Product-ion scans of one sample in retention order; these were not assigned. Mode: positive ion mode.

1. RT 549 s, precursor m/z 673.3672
(121.060,4)  (149.055,10)  (279.120,7)  (293.032,6)  (333.125,4)  (363.215,4)  (407.202,48)  (408.208,14)  (409.211,4)  (487.173,8)  (543.238,7)  (571.303,5)  (599.292,9)  (617.302,12)  (618.312,6)  (621.288,4)  (671.470,4)  (673.365,100)

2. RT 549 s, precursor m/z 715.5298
(117.085,23)  (143.104,20)  (157.120,33)  (175.129,100)  (184.069,22)  (233.172,28)  (291.216,37)  (307.265,18)  (309.225,21)  (337.101,17)  (349.252,19)  (577.519,27)  (701.499,37)  (702.493,17)  (711.537,25)  (712.414,23)  (712.538,27)  (713.533,20)

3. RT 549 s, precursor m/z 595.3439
(113.091,3)  (139.110,3)  (147.118,2)  (181.117,2)  (195.115,2)  (199.132,3)  (239.146,2)  (257.026,5)  (259.040,2)  (465.208,9)  (466.210,2)  (481.203,3)  (537.265,7)  (538.271,2)  (539.286,13)  (540.281,7)  (593.328,20)  (595.342,100)

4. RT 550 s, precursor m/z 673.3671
(205.044,5)  (251.124,8)  (277.060,3)  (279.117,17)  (280.124,5)  (305.063,8)  (323.074,3)  (337.102,5)  (379.204,3)  (380.204,3)  (407.202,47)  (408.203,9)  (543.230,6)  (599.291,7)  (617.305,15)  (671.439,3)  (671.460,4)  (673.364,100)

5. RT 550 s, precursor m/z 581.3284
(113.058,5)  (171.022,5)  (223.025,4)  (283.255,4)  (305.138,12)  (313.234,7)  (407.199,8)  (423.197,5)  (479.260,18)  (480.261,7)  (481.275,8)  (507.229,4)  (507.277,5)  (511.381,4)  (525.269,9)  (578.389,4)  (579.407,4)  (581.330,100)

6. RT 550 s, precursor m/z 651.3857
(207.004,10)  (260.981,5)  (278.988,48)  (297.001,7)  (335.051,7)  (337.103,100)  (338.106,13)  (353.059,10)  (409.121,7)  (590.402,6)

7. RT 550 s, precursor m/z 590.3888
(139.033,5)  (165.013,12)  (167.030,6)  (183.025,8)  (190.995,10)  (199.129,5)  (209.006,43)  (210.008,6)  (211.021,12)  (236.999,31)  (239.016,16)  (255.009,35)  (256.018,5)  (257.025,100)  (258.031,10)  (265.068,5)  (275.035,5)  (537.265,13)

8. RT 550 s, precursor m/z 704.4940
(133.082,9)  (175.132,14)  (176.089,10)  (184.071,42)  (233.172,12)  (337.105,11)  (365.134,54)  (366.136,8)  (369.079,11)  (377.325,11)  (425.140,19)  (540.461,51)  (541.466,20)  (542.440,100)  (543.442,34)  (701.430,19)  (702.424,16)  (702.518,10)

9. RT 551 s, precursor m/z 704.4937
(117.084,10)  (175.127,13)  (176.091,12)  (184.068,30)  (195.121,12)  (195.144,11)  (233.169,20)  (365.133,100)  (369.076,13)  (377.325,30)  (425.143,27)  (540.461,48)  (541.465,23)  (542.439,95)  (543.442,44)  (701.439,29)  (702.445,19)  (702.522,16)

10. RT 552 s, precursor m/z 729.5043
(117.086,23)  (175.133,13)  (177.108,10)  (184.070,100)  (215.143,14)  (302.201,10)  (365.131,11)  (389.249,13)  (447.292,25)  (505.342,10)  (506.342,10)  (554.434,10)  (621.413,15)  (679.464,13)  (726.503,18)  (726.550,12)  (727.479,29)  (729.499,56)

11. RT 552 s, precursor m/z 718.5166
(115.073,31)  (117.087,45)  (175.127,24)  (184.069,100)  (233.173,58)  (263.194,30)  (337.105,31)  (389.246,21)  (495.256,21)  (542.438,50)  (543.447,23)  (556.457,41)  (557.451,21)  (563.377,24)  (577.516,35)  (701.498,70)  (702.497,24)  (718.519,43)

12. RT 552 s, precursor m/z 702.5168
(175.130,18)  (184.068,49)  (233.171,22)  (337.101,38)  (351.069,19)  (369.079,49)  (377.322,33)  (407.298,16)  (425.146,36)  (540.461,92)  (541.467,17)  (542.437,100)  (543.441,18)  (561.526,20)  (699.422,16)  (699.498,27)  (700.501,27)  (702.512,45)

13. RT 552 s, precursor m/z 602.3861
(177.015,22)  (195.027,11)  (223.022,100)  (241.030,22)  (251.018,18)  (269.027,52)  (277.069,15)  (279.091,16)  (280.085,12)  (295.081,11)  (305.140,11)  (351.142,15)  (365.133,30)  (366.139,14)  (381.143,13)  (599.453,47)  (600.393,13)  (600.451,20)

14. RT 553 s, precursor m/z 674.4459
(277.064,37)  (279.122,57)  (295.086,17)  (305.065,81)  (323.072,100)  (324.074,31)  (333.128,16)  (337.103,19)  (351.139,31)  (353.192,17)  (365.135,22)  (377.115,17)  (379.141,82)  (407.199,48)  (435.195,43)  (509.272,32)  (671.468,20)  (672.434,16)

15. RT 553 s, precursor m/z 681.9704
(117.085,5)  (337.103,28)  (338.107,5)  (365.133,58)  (366.137,10)  (457.272,5)  (679.400,100)  (680.405,55)

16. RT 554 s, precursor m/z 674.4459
(249.071,12)  (251.129,11)  (277.071,36)  (279.123,19)  (295.079,16)  (305.062,84)  (306.064,12)  (323.073,100)  (324.074,14)  (333.132,12)  (379.135,70)  (380.136,15)  (407.200,27)  (408.198,12)  (435.198,54)  (453.202,14)  (671.472,13)  (672.494,14)

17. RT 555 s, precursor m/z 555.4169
(125.090,5)  (141.053,7)  (148.130,7)  (163.034,6)  (177.108,11)  (217.101,14)  (234.193,5)  (251.087,8)  (277.217,9)  (355.278,6)  (397.295,6)  (399.307,12)  (413.230,5)  (439.286,6)  (478.257,5)  (553.359,11)  (553.404,29)  (555.420,100)

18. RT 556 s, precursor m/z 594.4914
(91.055,13)  (95.081,14)  (135.114,17)  (139.108,26)  (165.015,16)  (177.113,19)  (185.126,13)  (193.154,13)  (199.131,25)  (211.020,13)  (239.155,13)  (257.028,53)  (258.027,30)  (259.025,18)  (309.279,67)  (539.279,100)  (540.294,19)  (592.424,16)

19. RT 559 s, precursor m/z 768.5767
(124.997,6)  (143.106,5)  (167.106,5)  (184.070,100)  (283.258,5)  (337.104,6)  (338.103,5)  (341.304,5)  (365.135,6)  (584.487,8)  (585.494,7)  (586.490,5)  (627.530,15)  (628.542,6)  (709.511,6)  (766.547,4)

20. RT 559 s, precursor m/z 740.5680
(133.097,9)  (151.115,9)  (184.070,62)  (227.199,9)  (233.172,9)  (243.206,29)  (260.237,48)  (278.254,15)  (300.294,29)  (305.202,9)  (311.291,100)  (312.305,10)  (329.231,9)  (544.498,9)  (560.494,13)  (603.532,18)  (737.478,16)  (738.498,20)

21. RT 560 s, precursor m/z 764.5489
(149.094,5)  (154.084,10)  (172.093,9)  (177.106,7)  (184.070,100)  (186.077,8)  (283.258,10)  (307.185,4)  (365.133,21)  (421.343,5)  (459.327,6)  (578.512,4)  (584.489,55)  (585.491,22)  (586.498,5)  (602.494,8)  (761.399,5)  (761.536,9)

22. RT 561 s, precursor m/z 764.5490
(89.054,6)  (133.086,7)  (136.082,6)  (164.004,8)  (172.090,6)  (184.070,100)  (185.074,24)  (186.075,8)  (283.257,7)  (337.101,19)  (365.137,7)  (460.330,7)  (566.474,10)  (584.490,46)  (585.494,10)  (602.506,8)  (625.514,6)  (761.548,9)

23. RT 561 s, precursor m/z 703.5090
(175.129,30)  (184.068,100)  (195.122,22)  (233.170,27)  (311.293,30)  (312.295,26)  (337.271,44)  (339.283,20)  (365.139,41)  (369.079,28)  (377.331,30)  (425.141,23)  (426.148,29)  (540.461,26)  (555.290,20)  (611.349,25)  (701.430,31)  (701.473,47)

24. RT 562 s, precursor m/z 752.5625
(99.076,25)  (115.072,22)  (117.086,70)  (137.105,20)  (157.118,46)  (175.129,100)  (184.070,16)  (186.122,46)  (233.172,77)  (273.182,21)  (291.213,52)  (349.260,20)  (389.304,22)  (407.298,18)  (447.291,35)  (505.336,23)  (563.376,29)  (752.553,19)

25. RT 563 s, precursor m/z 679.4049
(163.077,6)  (167.144,8)  (231.064,8)  (283.177,6)  (313.306,5)  (321.058,13)  (337.103,20)  (338.105,11)  (359.254,6)  (365.133,100)  (366.140,30)  (367.256,6)  (535.384,6)  (576.323,8)  (621.340,7)  (623.334,10)  (677.381,33)  (679.401,72)

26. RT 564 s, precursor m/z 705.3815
(175.127,11)  (184.071,100)  (185.074,13)  (323.048,13)  (323.072,12)  (351.074,14)  (361.160,16)  (365.138,42)  (366.142,13)  (369.069,18)  (476.238,17)  (477.247,10)  (649.297,10)  (701.536,10)  (702.455,25)  (703.441,10)  (703.505,25)  (705.378,99)

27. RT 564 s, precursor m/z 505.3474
(95.081,6)  (113.089,6)  (121.099,8)  (137.133,6)  (151.090,6)  (157.110,9)  (165.093,6)  (195.114,6)  (199.123,6)  (201.133,7)  (242.104,7)  (271.207,6)  (307.208,8)  (309.278,30)  (361.128,8)  (463.357,16)  (465.368,6)  (505.345,100)

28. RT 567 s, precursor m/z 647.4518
(189.110,9)  (205.081,11)  (208.104,19)  (249.126,11)  (283.113,13)  (291.161,9)  (291.191,100)  (292.198,28)  (309.283,11)  (333.203,10)  (335.188,11)  (337.103,80)  (351.203,23)  (535.358,8)  (586.416,13)  (644.409,27)  (644.481,9)  (645.422,22)

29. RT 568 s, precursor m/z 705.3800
(133.083,12)  (184.071,85)  (309.277,10)  (311.290,13)  (349.053,9)  (351.071,8)  (365.134,46)  (366.138,10)  (447.208,11)  (476.229,23)  (496.829,8)  (701.511,20)  (702.451,25)  (702.518,13)  (702.969,9)  (703.483,22)  (703.519,49)  (705.383,100)

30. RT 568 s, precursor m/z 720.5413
(115.071,26)  (117.088,40)  (125.093,23)  (133.081,22)  (175.129,71)  (184.070,100)  (233.171,63)  (311.001,21)  (337.101,20)  (396.139,32)  (423.201,23)  (525.260,28)  (526.272,23)  (563.371,43)  (577.518,99)  (578.531,39)  (621.325,45)  (718.498,23)

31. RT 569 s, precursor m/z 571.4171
(85.093,7)  (120.083,7)  (123.075,7)  (123.111,13)  (135.075,8)  (137.057,7)  (179.027,7)  (181.122,9)  (186.125,7)  (202.174,8)  (207.061,7)  (267.154,9)  (302.254,7)  (363.180,7)  (443.306,7)  (569.405,17)  (569.450,15)  (571.418,100)

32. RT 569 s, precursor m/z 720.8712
(115.071,47)  (117.085,32)  (157.120,33)  (175.130,40)  (184.072,66)  (185.070,28)  (233.171,58)  (337.107,28)  (441.143,31)  (447.296,34)  (505.347,25)  (525.269,44)  (563.372,32)  (577.511,100)  (578.520,54)  (621.334,66)  (621.409,30)  (622.321,23)

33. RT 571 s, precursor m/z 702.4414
(184.071,13)  (223.019,11)  (249.002,22)  (251.014,5)  (267.013,16)  (276.996,6)  (295.006,100)  (296.014,15)  (297.003,5)  (313.017,67)  (314.017,7)  (351.070,6)  (369.080,46)  (379.137,6)  (425.143,12)  (481.202,13)  (482.207,5)

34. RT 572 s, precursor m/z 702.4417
(184.068,6)  (223.020,20)  (224.025,5)  (249.000,17)  (251.013,5)  (267.011,14)  (276.999,7)  (295.006,100)  (296.010,14)  (310.992,5)  (313.017,76)  (314.021,8)  (351.069,5)  (369.079,17)  (370.084,5)  (425.143,8)  (426.149,5)  (481.205,5)

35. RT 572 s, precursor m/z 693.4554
(126.094,4)  (132.093,5)  (177.108,5)  (189.114,4)  (223.124,3)  (227.121,6)  (233.170,4)  (250.140,3)  (271.179,3)  (278.239,3)  (437.213,7)  (483.364,5)  (505.350,10)  (506.343,8)  (690.494,4)  (691.451,6)  (691.488,7)  (693.458,100)

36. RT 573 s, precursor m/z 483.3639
(95.033,10)  (109.097,7)  (121.058,8)  (133.084,8)  (134.106,9)  (149.090,8)  (239.193,8)  (293.255,10)  (307.195,7)  (321.307,8)  (345.314,9)  (353.273,7)  (368.223,8)  (381.235,7)  (481.256,11)  (481.323,18)  (481.361,14)  (483.365,100)

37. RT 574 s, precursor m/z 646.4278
(207.092,11)  (207.138,8)  (216.143,9)  (223.093,7)  (234.143,10)  (247.059,7)  (260.129,8)  (275.125,7)  (280.153,27)  (291.190,28)  (335.180,6)  (474.285,9)  (534.299,7)  (586.403,31)  (587.411,11)  (644.418,11)  (644.455,9)  (646.427,100)

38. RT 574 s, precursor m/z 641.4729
(207.136,8)  (211.168,9)  (216.135,24)  (232.123,9)  (234.145,31)  (244.130,11)  (253.144,9)  (262.142,26)  (278.137,19)  (280.151,100)  (281.156,16)  (293.208,11)  (298.163,46)  (299.169,11)  (337.099,12)  (410.282,13)  (477.313,18)  (639.461,23)

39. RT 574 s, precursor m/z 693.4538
(170.093,8)  (197.149,7)  (227.127,15)  (254.043,7)  (267.120,11)  (283.008,19)  (301.023,8)  (303.159,7)  (357.077,8)  (505.339,20)  (506.351,9)  (521.262,9)  (565.281,9)  (679.476,8)  (690.481,13)  (691.427,20)  (691.488,16)  (693.452,100)

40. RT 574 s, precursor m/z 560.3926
(161.057,8)  (179.065,12)  (197.077,43)  (208.128,14)  (254.136,31)  (276.115,10)  (305.172,18)  (335.222,7)  (336.135,7)  (387.235,7)  (388.243,52)  (446.252,9)  (448.264,41)  (500.369,40)  (501.380,20)  (558.374,20)  (558.439,7)  (560.390,100)

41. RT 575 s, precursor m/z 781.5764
(117.086,24)  (175.130,37)  (184.070,100)  (186.123,13)  (233.171,22)  (234.176,7)  (291.216,19)  (349.256,13)  (389.246,7)  (389.304,7)  (407.300,9)  (447.288,8)  (505.337,8)  (597.482,11)  (721.474,20)  (722.478,15)  (779.454,32)  (779.549,9)

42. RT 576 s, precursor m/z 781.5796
(115.071,19)  (117.087,31)  (157.118,15)  (175.130,38)  (184.069,100)  (186.122,17)  (215.142,14)  (215.160,18)  (233.172,53)  (273.188,12)  (291.214,27)  (349.258,13)  (407.301,13)  (447.290,13)  (465.339,22)  (505.337,17)  (721.477,23)  (779.446,26)

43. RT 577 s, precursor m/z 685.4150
(157.121,11)  (179.030,11)  (207.025,18)  (223.023,43)  (225.036,36)  (237.002,9)  (249.001,38)  (251.016,21)  (267.007,29)  (269.025,13)  (295.010,38)  (297.022,100)  (313.017,26)  (315.031,84)  (381.279,8)  (425.145,11)  (682.477,15)  (683.458,11)

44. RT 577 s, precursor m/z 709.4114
(297.022,2)  (365.135,4)  (579.274,3)  (651.335,7)  (652.336,2)  (653.349,9)  (654.356,2)  (707.396,53)  (709.412,100)

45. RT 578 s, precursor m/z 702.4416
(223.021,19)  (225.037,14)  (249.001,22)  (251.016,7)  (267.010,21)  (269.028,14)  (295.006,52)  (296.010,7)  (297.023,88)  (298.025,7)  (313.018,39)  (315.032,100)  (316.035,8)  (323.071,8)  (369.080,16)  (371.094,24)  (425.140,9)  (427.158,13)

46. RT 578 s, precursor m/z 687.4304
(179.027,6)  (211.022,11)  (223.018,10)  (225.036,24)  (229.031,10)  (251.015,7)  (255.008,8)  (269.026,10)  (295.006,9)  (297.021,100)  (298.023,15)  (301.017,19)  (313.013,10)  (315.033,64)  (316.037,9)  (371.096,14)  (685.496,13)  (687.431,8)

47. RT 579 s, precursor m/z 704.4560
(223.020,6)  (225.037,10)  (249.000,9)  (251.016,7)  (267.010,7)  (269.026,8)  (295.007,17)  (297.022,100)  (298.027,12)  (313.018,10)  (315.032,83)  (316.037,14)  (323.077,7)  (333.039,5)  (371.096,22)  (427.156,15)  (483.220,6)  (651.335,6)

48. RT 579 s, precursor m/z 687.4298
(211.024,7)  (223.022,7)  (225.038,30)  (229.033,7)  (251.014,15)  (255.013,8)  (267.010,11)  (269.026,11)  (279.012,8)  (295.008,7)  (297.022,99)  (301.014,11)  (313.017,9)  (315.032,100)  (316.032,8)  (371.092,8)  (427.159,8)  (685.502,8)

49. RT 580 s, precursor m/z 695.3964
(119.084,4)  (197.153,4)  (203.179,5)  (207.203,4)  (227.128,7)  (236.053,4)  (345.236,4)  (399.243,5)  (419.210,4)  (507.366,6)  (593.337,7)  (621.319,5)  (622.323,4)  (663.481,4)  (692.447,5)  (693.448,6)  (693.512,10)  (695.397,100)

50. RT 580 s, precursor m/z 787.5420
(175.131,8)  (184.069,100)  (185.072,10)  (186.121,18)  (244.163,12)  (291.221,10)  (302.208,9)  (389.251,17)  (447.289,13)  (505.336,12)  (506.339,8)  (563.376,8)  (621.418,10)  (679.455,12)  (784.582,60)  (785.062,11)  (785.585,38)  (787.539,31)

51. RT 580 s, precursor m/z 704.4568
(207.027,5)  (225.036,12)  (249.002,8)  (251.016,6)  (267.013,10)  (295.006,15)  (297.022,100)  (298.023,12)  (313.018,15)  (315.033,89)  (316.037,9)  (333.045,7)  (337.105,7)  (365.135,9)  (369.079,8)  (371.094,24)  (427.159,7)  (651.339,5)

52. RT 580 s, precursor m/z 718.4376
(184.071,20)  (239.089,29)  (267.083,20)  (283.264,14)  (293.065,17)  (295.153,16)  (310.998,14)  (311.074,31)  (323.147,52)  (339.076,14)  (349.128,13)  (367.135,30)  (397.220,33)  (423.201,100)  (424.205,22)  (497.273,35)  (498.279,17)  (525.271,22)

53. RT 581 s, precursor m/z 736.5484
(158.078,11)  (184.070,45)  (189.159,11)  (201.164,14)  (211.148,9)  (215.177,11)  (321.256,8)  (332.225,7)  (337.105,8)  (339.268,31)  (340.289,9)  (365.134,100)  (367.146,9)  (414.297,76)  (415.307,19)  (599.427,17)  (733.415,8)  (733.498,10)

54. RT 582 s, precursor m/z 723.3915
(117.089,5)  (149.055,6)  (175.128,10)  (184.070,11)  (233.172,8)  (333.034,6)  (337.104,75)  (361.212,8)  (413.264,15)  (414.266,6)  (447.295,9)  (505.334,9)  (621.316,5)  (667.326,10)  (679.455,6)  (721.413,12)  (721.492,7)  (723.392,100)

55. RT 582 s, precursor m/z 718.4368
(117.086,31)  (184.071,52)  (233.175,28)  (237.002,46)  (239.015,33)  (239.087,26)  (283.007,25)  (311.000,40)  (311.073,27)  (323.147,24)  (325.194,73)  (367.139,61)  (393.298,37)  (397.223,25)  (423.202,100)  (497.277,26)  (525.274,32)  (577.515,24)

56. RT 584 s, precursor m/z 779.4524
(115.071,18)  (117.087,9)  (146.976,14)  (157.118,13)  (175.131,17)  (184.070,31)  (233.171,13)  (323.251,8)  (391.279,26)  (392.279,8)  (393.295,14)  (413.263,36)  (597.483,15)  (598.483,9)  (721.472,12)  (722.475,12)  (777.549,8)  (779.455,100)

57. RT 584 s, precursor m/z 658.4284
(150.123,13)  (175.149,8)  (185.112,14)  (187.072,11)  (190.091,7)  (274.141,20)  (275.193,7)  (292.153,24)  (294.156,10)  (295.166,7)  (310.164,22)  (337.102,25)  (374.150,8)  (377.205,8)  (486.287,10)  (598.411,19)  (599.411,17)  (658.429,100)

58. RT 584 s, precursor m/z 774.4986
(115.072,15)  (117.091,7)  (184.069,100)  (185.077,7)  (303.052,15)  (305.057,9)  (321.063,16)  (331.108,6)  (349.052,21)  (367.062,19)  (377.122,13)  (379.168,7)  (405.113,23)  (406.114,10)  (423.122,11)  (508.266,7)  (535.253,7)  (553.265,11)

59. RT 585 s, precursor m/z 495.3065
(143.104,11)  (144.106,7)  (145.098,5)  (149.128,8)  (151.143,4)  (155.145,6)  (159.074,6)  (159.115,6)  (165.163,7)  (280.265,5)  (287.126,5)  (325.280,5)  (331.224,6)  (336.296,5)  (340.288,5)  (438.234,4)  (493.338,7)  (495.304,100)

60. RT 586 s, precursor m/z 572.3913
(175.131,6)  (177.089,6)  (202.119,24)  (203.119,4)  (220.132,15)  (248.126,25)  (249.127,5)  (266.135,46)  (267.144,7)  (288.115,7)  (317.170,5)  (348.142,7)  (400.246,21)  (401.247,10)  (460.268,26)  (462.275,5)  (512.372,24)  (572.391,100)

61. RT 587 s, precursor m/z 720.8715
(108.083,20)  (117.086,54)  (157.116,21)  (175.130,80)  (184.069,46)  (186.119,20)  (233.173,100)  (251.180,19)  (283.260,22)  (291.216,23)  (389.245,27)  (423.199,24)  (447.294,43)  (497.268,19)  (505.336,30)  (563.374,27)  (577.511,37)  (621.399,20)

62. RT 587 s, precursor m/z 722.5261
(117.087,93)  (157.119,28)  (175.130,100)  (184.071,34)  (186.122,28)  (233.172,50)  (244.160,33)  (261.106,18)  (291.213,32)  (302.207,18)  (349.259,18)  (389.251,39)  (447.288,49)  (505.336,46)  (563.380,35)  (621.328,20)  (621.420,40)  (679.466,38)

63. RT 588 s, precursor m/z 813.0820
(117.087,71)  (157.119,44)  (175.132,79)  (215.143,34)  (233.174,100)  (273.180,29)  (291.210,39)  (299.725,29)  (302.209,29)  (349.257,44)  (389.254,48)  (407.301,35)  (447.290,58)  (563.379,33)  (679.459,29)  (737.505,29)  (810.602,79)  (813.089,74)

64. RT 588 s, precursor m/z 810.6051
(115.071,32)  (117.087,81)  (157.118,39)  (175.128,100)  (215.144,39)  (233.171,72)  (283.266,34)  (291.213,37)  (331.217,26)  (349.254,36)  (447.297,33)  (495.305,37)  (505.337,32)  (621.423,26)  (807.567,24)  (808.579,37)  (808.686,49)  (810.599,76)

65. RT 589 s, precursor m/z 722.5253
(115.071,19)  (117.086,86)  (157.118,39)  (175.129,100)  (184.072,38)  (186.119,35)  (231.154,21)  (233.171,64)  (291.216,39)  (389.250,30)  (409.273,21)  (447.296,29)  (505.337,52)  (563.374,34)  (621.411,22)  (622.424,19)  (679.458,31)  (720.621,18)

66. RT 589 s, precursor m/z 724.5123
(115.071,43)  (117.086,73)  (157.119,64)  (175.131,100)  (186.119,43)  (215.145,38)  (233.172,82)  (244.166,53)  (291.220,41)  (337.104,59)  (447.293,44)  (505.335,64)  (506.335,35)  (521.385,37)  (563.382,66)  (621.415,65)  (622.422,40)  (679.458,87)

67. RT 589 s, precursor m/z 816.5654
(115.073,30)  (117.088,32)  (175.131,80)  (186.121,83)  (215.141,45)  (233.174,45)  (273.184,37)  (389.248,59)  (447.296,41)  (505.330,59)  (563.372,47)  (621.417,43)  (813.083,47)  (813.585,93)  (814.080,77)  (814.607,34)  (814.641,41)  (816.560,100)

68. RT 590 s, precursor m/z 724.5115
(99.076,34)  (115.073,42)  (117.086,48)  (157.120,55)  (175.129,91)  (215.143,36)  (233.171,100)  (244.162,44)  (291.214,51)  (302.209,34)  (331.226,32)  (337.102,28)  (389.251,47)  (447.293,40)  (505.328,92)  (563.384,49)  (621.416,30)  (679.458,41)

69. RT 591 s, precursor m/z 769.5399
(87.038,12)  (115.071,13)  (184.069,100)  (200.118,18)  (215.139,12)  (215.162,13)  (233.174,19)  (258.159,25)  (291.219,13)  (337.219,12)  (417.237,14)  (553.423,12)  (600.428,12)  (627.533,22)  (766.487,23)  (766.559,20)  (766.667,12)  (767.572,26)

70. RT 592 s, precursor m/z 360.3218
(105.029,100)  (105.090,9)  (106.031,21)  (150.108,7)  (163.069,54)  (163.099,8)  (164.082,14)  (184.120,5)  (246.144,5)  (250.245,6)  (279.146,5)  (348.298,5)

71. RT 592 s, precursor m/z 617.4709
(133.097,9)  (147.114,9)  (151.075,11)  (163.118,12)  (207.095,9)  (245.225,10)  (269.224,21)  (283.175,13)  (319.231,9)  (321.239,13)  (335.218,9)  (336.222,11)  (601.491,9)  (602.068,9)  (614.472,11)  (615.411,11)  (615.475,28)  (617.468,100)

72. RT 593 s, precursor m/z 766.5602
(117.086,12)  (175.093,15)  (175.128,25)  (184.069,30)  (185.074,13)  (200.117,14)  (283.261,59)  (309.240,13)  (337.110,22)  (365.135,100)  (366.131,35)  (762.573,14)  (763.466,76)  (763.585,23)  (764.457,49)  (764.587,26)  (764.661,74)  (766.567,85)

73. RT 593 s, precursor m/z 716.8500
(115.073,20)  (117.090,49)  (157.119,49)  (175.126,63)  (184.073,49)  (233.172,100)  (291.211,24)  (292.218,19)  (414.294,28)  (415.303,46)  (556.401,21)  (563.367,28)  (577.519,67)  (599.437,21)  (616.461,23)  (713.507,17)  (713.583,18)  (714.554,16)

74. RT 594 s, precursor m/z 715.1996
(99.077,10)  (117.085,9)  (157.117,17)  (175.128,20)  (213.163,8)  (234.176,8)  (291.215,12)  (337.271,9)  (339.263,21)  (414.297,100)  (415.305,37)  (416.307,16)  (447.296,13)  (577.519,15)  (679.460,9)  (711.520,11)  (712.530,13)  (713.557,8)

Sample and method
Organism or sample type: Homo sapiens
Acquired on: maXis
Study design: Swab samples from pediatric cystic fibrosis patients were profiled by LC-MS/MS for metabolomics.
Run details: clinical group: pediatric cystic fibrosis; method: maXis LC-MS/MS
Dataset: Pediatric CF samples
MassIVE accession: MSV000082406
